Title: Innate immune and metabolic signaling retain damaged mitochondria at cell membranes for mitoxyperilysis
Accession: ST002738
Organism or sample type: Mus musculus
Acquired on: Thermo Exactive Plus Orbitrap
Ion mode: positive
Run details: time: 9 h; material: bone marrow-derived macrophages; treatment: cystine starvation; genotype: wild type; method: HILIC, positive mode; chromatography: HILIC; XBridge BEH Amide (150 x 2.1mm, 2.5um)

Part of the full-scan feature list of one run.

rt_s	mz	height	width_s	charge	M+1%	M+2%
252	219.1375	1.1e6	9	-	-	-
252	127.0752	1.1e6	14	-	-	-
252	462.2882	7.1e5	11	2	74	-
252	710.4393	6.9e5	11	3	107	-
252	183.1377	6.8e5	39	-	-	-
252	318.2264	6.7e5	11	-	-	-
252	207.1376	6.5e5	23	-	-	-
252	462.5389	6.5e5	9	-	-	-
252	264.1717	6.4e5	9	-	-	-
252	496.4197	6.3e5	9	-	-	-
252	247.1322	5.8e5	9	-	-	-
252	533.0829	5.3e5	9	-	-	-
252	307.2105	5.3e5	11	-	-	-
252	209.1168	4.3e5	16	-	-	-
252	165.1272	4.1e5	44	-	-	-
252	191.1427	3.8e5	37	-	-	-
252	73.0648	3.7e5	28	-	-	-
252	518.4532	3.4e5	14	-	-	-
252	129.0908	3.1e5	48	-	-	-
252	227.1272	3.0e5	25	-	-	-
252	326.2161	3.0e5	11	-	-	-
255	282.1901	3.3e6	9	1	12	-
255	352.2681	1.8e6	11	-	-	-
255	468.3883	1.0e6	7	-	-	-
255	123.1166	9.3e5	28	-	-	-
255	161.1170	8.3e5	16	-	-	-
255	185.1170	6.2e5	9	-	-	-
255	111.1167	5.8e5	37	-	-	-
255	111.0802	5.2e5	11	-	-	-
255	179.1428	3.7e5	41	-	-	-
255	246.1692	3.6e5	16	-	-	-
255	85.0647	3.5e5	53	-	-	-
255	184.1694	3.3e5	23	-	-	-
255	310.2577	3.1e5	16	-	-	-
255	313.1999	2.4e5	23	-	-	-
257	295.1894	5.5e5	23	-	-	-
257	73.0284	5.1e5	16	-	-	-
257	74.1131	5.1e5	78	-	-	-
257	189.1118	5.1e5	12	-	-	-
257	141.1272	3.9e5	32	-	-	-
257	193.1221	3.6e5	34	-	-	-
259	187.0962	3.0e6	7	-	-	-
259	271.1507	2.7e6	9	-	-	-
259	229.1541	2.3e6	12	-	-	-
259	224.1487	1.5e6	9	-	-	-
259	274.1640	9.0e5	9	-	-	-
259	322.2576	7.9e5	9	-	-	-
259	103.0752	7.6e5	16	-	-	-
259	153.0908	5.2e5	46	-	-	-
259	184.1330	5.0e5	11	-	-	-
259	269.1739	4.3e5	18	-	-	-
259	282.2265	2.9e5	12	-	-	-
259	296.2937	2.2e5	11	-	-	-
261	112.1119	1.8e6	9	-	-	-
261	185.1146	1.4e6	14	-	-	-
261	119.0853	1.1e6	9	-	-	-
261	526.4306	8.8e5	9	-	-	-
261	149.0595	8.4e5	11	-	-	-
261	233.1166	6.9e5	16	-	-	-
261	302.1952	6.4e5	14	-	-	-
261	330.2264	4.0e5	11	-	-	-
261	97.1011	3.5e5	55	-	-	-
264	127.1116	2.0e6	9	-	-	-
264	102.0548	1.4e6	9	-	-	-
264	199.1326	1.4e6	12	-	-	-
264	251.1482	1.4e6	14	-	-	-
264	99.0439	9.9e5	28	-	-	-
264	125.0959	8.8e5	46	-	-	-
264	145.1221	8.3e5	11	-	-	-
264	268.1746	6.5e5	16	-	-	-
264	339.1943	4.9e5	9	-	-	-
264	221.1531	3.8e5	51	-	-	-
264	320.2420	3.8e5	11	-	-	-
264	139.0752	3.7e5	16	-	-	-
264	69.0699	3.6e5	46	-	-	-
264	200.1642	3.1e5	21	-	-	-
264	159.1166	2.7e5	23	-	-	-
264	161.1323	2.6e5	37	-	-	-
264	189.1271	2.5e5	16	-	-	-
266	158.0962	3.2e6	9	-	-	-
266	460.2532	2.6e6	12	-	-	-
266	97.0647	2.3e6	16	-	-	-
266	213.1093	2.1e6	7	-	-	-
266	164.1068	1.8e6	9	-	-	-
266	215.1274	1.7e6	11	-	-	-
266	207.1587	1.6e6	9	-	-	-
266	173.1170	1.5e6	14	-	-	-
266	121.1011	1.4e6	28	-	-	-
266	181.1220	1.2e6	21	-	-	-
266	133.0858	1.1e6	16	-	-	-
266	139.1116	9.9e5	30	-	-	-
266	95.0854	9.0e5	32	-	-	-
266	137.0960	8.3e5	32	-	-	-
266	111.0803	6.1e5	16	-	-	-
266	320.2056	5.8e5	16	-	-	-
266	376.2681	5.4e5	21	-	-	-
266	278.1954	5.4e5	11	-	-	-
266	401.1947	4.9e5	11	-	-	-
266	125.0595	2.3e5	18	-	-	-
268	298.2003	1.7e6	9	-	-	-
268	348.2369	8.0e5	16	-	-	-
268	570.4560	6.9e5	9	-	-	-
268	167.1064	6.7e5	16	-	-	-
268	285.1687	5.3e5	14	-	-	-
268	196.1694	4.6e5	14	-	-	-
268	212.1641	2.6e5	23	-	-	-
268	353.2310	2.3e5	16	-	-	-
271	183.1013	8.2e5	9	-	-	-
271	193.1068	6.9e5	9	-	-	-
271	180.1017	5.7e5	7	-	-	-
271	210.1332	3.1e5	11	-	-	-
271	202.1435	2.7e5	14	-	-	-
271	241.1792	2.7e5	21	-	-	-
271	181.1584	2.7e5	51	-	-	-
271	803.9917	2.3e5	14	-	-	-
273	252.1799	1.8e6	9	-	-	-
273	133.0646	1.5e6	18	-	-	-
273	229.1541	9.0e5	9	-	-	-
273	169.1333	6.3e5	30	-	-	-
273	186.1486	5.9e5	257	-	-	-
273	159.1014	4.9e5	7	-	-	-
273	567.3627	4.3e5	14	-	-	-
273	556.4402	4.1e5	9	-	-	-
273	130.1225	3.7e5	23	-	-	-
273	151.0974	2.6e5	16	-	-	-
273	165.1127	2.6e5	46	-	-	-
275	301.2112	1.6e6	9	-	-	-
275	140.1068	1.4e6	9	-	-	-
275	187.1439	1.0e6	9	-	-	-
275	141.0908	7.0e5	32	-	-	-
275	336.2370	4.8e5	16	-	-	-
275	757.4444	2.2e5	14	-	-	-
278	578.0378	2.0e6	9	3	93	-
278	434.0309	1.9e6	9	-	-	-
278	433.7802	1.8e6	9	2	42	-
278	504.5750	8.0e5	9	2	60	-
278	347.2254	7.8e5	9	-	-	-
278	504.8259	7.5e5	16	-	-	-
278	347.4261	6.9e5	7	-	-	-
278	404.0614	6.6e5	9	-	-	-
278	866.5515	6.6e5	14	2	118	-
278	672.4302	6.1e5	16	3	126	-
278	403.8609	4.5e5	14	-	-	-
278	434.5326	3.1e5	14	-	-	-
278	175.1117	2.7e5	23	-	-	-
280	125.0821	2.7e6	21	-	-	-
280	483.6456	2.4e6	9	3	89	-
280	474.2685	2.3e6	9	-	-	-
280	362.9856	1.8e6	9	2	38	-
280	724.9633	1.3e6	9	2	98	-
280	363.2364	1.2e6	9	-	-	-
280	247.1534	7.2e5	9	-	-	-
280	531.6600	4.2e5	16	-	-	-
280	166.1085	4.2e5	21	-	-	-
280	223.0633	2.6e5	16	-	-	-
282	157.1697	3.0e6	544	-	-	-
282	169.1697	3.0e6	554	-	-	-
282	330.2265	2.0e6	9	-	-	-
282	195.1853	1.9e6	609	1	15	-
282	583.3754	1.8e6	9	-	-	-
282	331.2081	1.7e6	11	-	-	-
282	233.1742	1.5e6	14	1	16	-
282	473.2637	1.5e6	11	-	-	-
282	128.1068	1.1e6	16	-	-	-
282	120.0887	1.1e6	11	-	-	-
282	456.2735	1.1e6	7	-	-	-
282	184.2057	1.0e6	251	-	-	-
282	530.3105	1.0e6	9	-	-	-
282	383.1842	9.6e5	11	-	-	-
282	295.1167	9.3e5	11	-	-	-
282	437.2666	9.2e5	9	-	-	-
282	527.3109	9.2e5	9	-	-	-
282	282.1409	9.0e5	21	-	-	-
282	428.2419	8.8e5	9	-	-	-
282	223.2164	8.7e5	203	-	-	-
282	157.1778	8.2e5	304	-	-	-
282	437.1923	6.3e5	11	-	-	-
282	503.3239	6.0e5	16	-	-	-
282	581.3571	5.7e5	7	-	-	-
282	249.2318	4.2e5	101	-	-	-
282	268.2111	3.2e5	27	-	-	-
282	277.2630	2.7e5	37	-	-	-
282	222.2041	2.5e5	92	-	-	-
282	225.2069	2.4e5	44	-	-	-
284	176.1054	2.8e6	34	1	8	-
284	177.1119	2.7e6	9	-	-	-
284	222.1696	1.0e6	9	-	-	-
284	194.1385	9.7e5	7	-	-	-
284	298.2812	9.0e5	41	-	-	-
284	324.2734	8.9e5	16	-	-	-
284	397.2000	8.6e5	11	-	-	-
284	400.2107	6.9e5	9	-	-	-
284	413.1949	6.1e5	18	-	-	-
284	513.8083	5.9e5	14	-	-	-
284	342.8742	5.0e5	14	-	-	-
284	312.2887	4.5e5	39	-	-	-
284	134.0711	3.1e5	46	-	-	-
284	124.1233	2.1e5	30	-	-	-
287	135.1014	1.4e6	11	-	-	-
287	404.2625	5.2e5	11	-	-	-
287	362.2966	2.6e5	14	-	-	-
289	142.1225	2.5e6	305	1	8	-
289	138.0912	2.1e6	9	-	-	-
289	294.1903	9.8e5	7	-	-	-
289	372.2187	9.6e5	16	2	51	-
289	111.0675	7.0e5	9	-	-	-
289	403.9284	4.2e5	14	-	-	-
289	125.0956	3.4e5	11	-	-	-
289	498.3212	2.9e5	9	-	-	-
291	583.8774	1.2e6	9	2	35	-
291	165.0479	1.2e6	9	-	-	-
291	221.1380	1.0e6	9	-	-	-
291	297.1325	1.0e6	9	-	-	-
291	463.8000	7.8e5	14	-	-	-
291	336.2371	4.2e5	11	-	-	-
291	227.1637	4.0e5	14	-	-	-
291	309.5355	3.8e5	11	3	57	-
291	655.3963	3.7e5	14	-	-	-
291	111.0801	3.2e5	16	-	-	-
291	592.7132	2.8e5	11	3	89	-
291	171.1377	2.7e5	20	-	-	-
291	422.3102	2.1e5	16	-	-	-
294	170.1537	1.2e6	20	-	-	-
294	252.1653	1.1e6	18	-	-	-
294	882.5651	5.6e5	14	1	56	-
294	164.1010	5.4e5	43	-	-	-
294	120.0807	4.4e5	9	-	-	-
294	181.1333	4.0e5	37	-	-	-
294	299.2935	3.8e5	41	-	-	-
294	154.0973	3.6e5	53	-	-	-
294	238.1545	3.4e5	48	-	-	-
294	96.0681	3.1e5	41	-	-	-
296	272.2657	3.0e6	41	-	-	-
296	179.0925	3.0e6	39	1	10	-
296	158.1538	2.5e6	11	1	10	-
296	107.0603	2.4e6	14	-	-	-
296	94.0525	2.4e6	9	-	-	-
296	112.0504	2.0e6	14	-	-	-
296	135.0789	1.9e6	18	-	-	-
296	68.0495	1.9e6	11	-	-	-
296	98.0474	1.8e6	14	-	-	-
296	202.1085	1.3e6	41	-	-	-
296	112.0630	1.2e6	9	-	-	-
296	100.0392	9.6e5	9	-	-	-
296	321.2749	8.8e5	9	-	-	-
296	156.0766	8.0e5	16	-	-	-
296	126.0660	7.7e5	16	-	-	-
296	113.0708	7.2e5	14	-	-	-
296	201.1595	6.6e5	11	-	-	-
296	540.3626	6.6e5	16	-	-	-
296	95.0239	6.2e5	14	-	-	-
296	72.0444	6.0e5	14	-	-	-
296	121.0634	5.4e5	32	-	-	-
296	140.0579	5.3e5	11	-	-	-
296	95.0602	5.2e5	16	-	-	-
296	125.0708	5.0e5	16	-	-	-
296	189.1117	4.3e5	9	-	-	-
296	540.0281	4.1e5	11	-	-	-
296	181.1081	3.8e5	14	-	-	-
296	69.0447	3.6e5	30	-	-	-
296	79.0290	3.4e5	27	-	-	-
296	162.0898	3.2e5	41	-	-	-
296	84.0443	2.6e5	25	-	-	-
296	66.0339	2.5e5	30	-	-	-
296	108.0680	2.2e5	30	-	-	-
298	635.3646	3.1e6	11	1	34	27
298	213.1593	1.7e6	7	-	-	-
298	161.0820	1.6e6	41	-	-	-
298	243.1697	1.6e6	14	1	16	-
298	456.7920	1.0e6	14	2	50	-
298	138.0661	9.8e5	16	-	-	-
298	322.2107	8.4e5	11	2	43	-
298	215.1386	8.2e5	9	-	-	-
298	304.8634	5.5e5	11	-	-	-
298	102.0911	4.6e5	21	-	-	-
298	394.2786	4.5e5	18	-	-	-
298	643.4143	3.9e5	9	-	-	-
298	124.1245	3.8e5	9	-	-	-
298	268.1747	3.3e5	11	-	-	-
298	270.2501	2.8e5	30	-	-	-
298	123.0431	2.3e5	16	-	-	-
300	132.1018	3.2e6	7	-	-	-
300	351.3219	2.3e6	7	-	-	-
300	125.0957	5.2e5	18	-	-	-
300	446.3036	4.2e5	11	-	-	-
300	108.0806	3.4e5	30	-	-	-
300	634.4190	3.0e5	11	3	81	-
300	380.2995	2.7e5	20	-	-	-
303	351.2420	2.3e6	7	3	49	-
303	97.0647	1.9e6	14	-	-	-
303	271.1532	1.6e6	11	-	-	-
303	113.0596	1.4e6	18	-	-	-
303	380.2631	1.3e6	14	1	18	-
303	324.2005	1.0e6	9	-	-	-
303	317.1924	9.3e5	9	-	-	-
303	150.1024	5.9e5	32	-	-	-
303	239.2111	5.7e5	14	-	-	-
303	289.1637	4.7e5	9	-	-	-
303	306.1901	4.1e5	14	-	-	-
305	526.3605	2.5e6	11	2	56	-
305	219.1587	2.3e6	11	-	-	-
305	230.2110	2.2e6	9	-	-	-
305	460.2533	2.0e6	18	1	16	-
305	150.0911	6.3e5	11	-	-	-
305	399.2563	4.5e5	18	3	65	-
305	598.3810	4.1e5	18	-	-	-
305	405.2722	3.5e5	16	-	-	-
305	185.1534	3.2e5	9	-	-	-
307	136.1120	2.0e6	13	-	-	-
307	172.1330	1.7e6	9	-	-	-
307	310.2579	5.9e5	9	-	-	-
307	80.0494	5.4e5	11	-	-	-
309	272.1848	2.4e6	9	-	-	-
309	127.0864	2.0e6	9	-	-	-
309	99.0803	1.8e6	9	-	-	-
309	135.1014	1.6e6	7	-	-	-
309	158.1174	7.7e5	13	-	-	-
312	255.1584	3.3e6	7	-	-	-
312	410.2736	3.1e6	7	-	-	-
312	281.1375	3.1e6	11	-	-	-
312	138.0912	3.0e6	9	-	-	-
312	88.0756	2.9e6	57	-	-	-
312	181.1220	2.7e6	7	-	-	-
312	96.0807	2.7e6	9	-	-	-
312	95.0854	2.6e6	9	-	-	-
312	111.0803	2.5e6	16	-	-	-
312	123.1166	2.1e6	9	-	-	-
312	139.1116	2.1e6	7	-	-	-
312	141.0909	2.0e6	11	-	-	-
312	109.1011	1.9e6	9	-	-	-
312	138.1276	1.8e6	9	-	-	-
312	139.0752	1.8e6	7	-	-	-
312	157.0842	1.8e6	7	-	-	-
312	100.0756	1.6e6	9	-	-	-
312	153.0908	1.6e6	13	-	-	-
312	153.1272	1.4e6	27	-	-	-
312	170.1173	1.4e6	7	-	-	-
312	135.1167	1.2e6	7	-	-	-
312	197.1170	1.2e6	7	-	-	-
312	140.1068	1.2e6	13	-	-	-
312	213.1594	1.2e6	7	-	-	-
312	126.0912	1.2e6	11	-	-	-
312	213.1481	1.2e6	9	-	-	-
312	131.0702	1.1e6	7	-	-	-
312	171.1013	1.1e6	18	-	-	-
312	156.1382	1.0e6	11	-	-	-
312	151.1116	1.0e6	7	-	-	-
312	193.1222	9.6e5	7	-	-	-
312	157.1221	9.6e5	9	-	-	-
312	253.1792	9.4e5	7	-	-	-
312	269.1740	8.8e5	7	-	-	-
312	163.1115	8.7e5	7	-	-	-
312	177.1272	8.5e5	7	-	-	-
312	267.1584	7.4e5	9	-	-	-
312	194.1537	7.2e5	32	-	-	-
312	81.0698	7.0e5	11	-	-	-
312	197.1534	6.9e5	9	-	-	-
312	167.1065	6.6e5	13	-	-	-
312	127.0732	6.4e5	7	-	-	-
312	237.1481	6.3e5	11	-	-	-
312	129.0909	5.8e5	7	-	-	-
312	184.1331	5.2e5	16	-	-	-
312	144.1018	5.1e5	18	-	-	-
312	110.0963	3.5e5	165	-	-	-
314	300.2887	3.1e6	7	-	-	-
314	120.0806	2.4e6	9	-	-	-
314	385.2726	2.1e6	11	-	-	-
314	155.1177	1.7e6	13	-	-	-
314	171.1853	1.6e6	23	-	-	-
314	244.1901	1.5e6	16	-	-	-
314	124.0757	1.5e6	11	-	-	-
314	173.2010	1.4e6	13	-	-	-
314	127.1228	1.4e6	518	-	-	-
314	130.0861	1.3e6	27	-	-	-
314	107.0854	1.3e6	9	-	-	-
314	236.2115	1.3e6	36	-	-	-
314	197.1646	1.3e6	11	-	-	-
314	168.1380	1.1e6	64	-	-	-
314	212.2117	1.0e6	36	-	-	-
314	87.0916	9.0e5	27	-	-	-
314	166.1224	8.4e5	25	-	-	-
314	83.0490	7.0e5	11	-	-	-
314	197.2010	6.6e5	22	-	-	-
314	191.1540	6.1e5	34	-	-	-
314	129.1384	6.0e5	41	-	-	-
314	91.0541	5.6e5	13	-	-	-
314	149.0232	5.5e5	11	-	-	-
314	262.2270	5.3e5	32	-	-	-
314	74.0796	5.1e5	80	-	-	-
314	209.1645	4.9e5	43	-	-	-
314	141.1021	4.9e5	11	-	-	-
314	264.2426	4.4e5	43	-	-	-
314	142.0861	4.2e5	11	-	-	-
316	261.1301	2.9e6	7	-	-	-
316	147.0650	2.3e6	7	-	-	-
316	887.5610	2.2e6	9	-	-	-
316	209.1510	1.9e6	9	-	-	-
316	182.1650	1.8e6	304	-	-	-
316	143.1541	1.7e6	36	-	-	-
316	143.1178	1.7e6	27	-	-	-
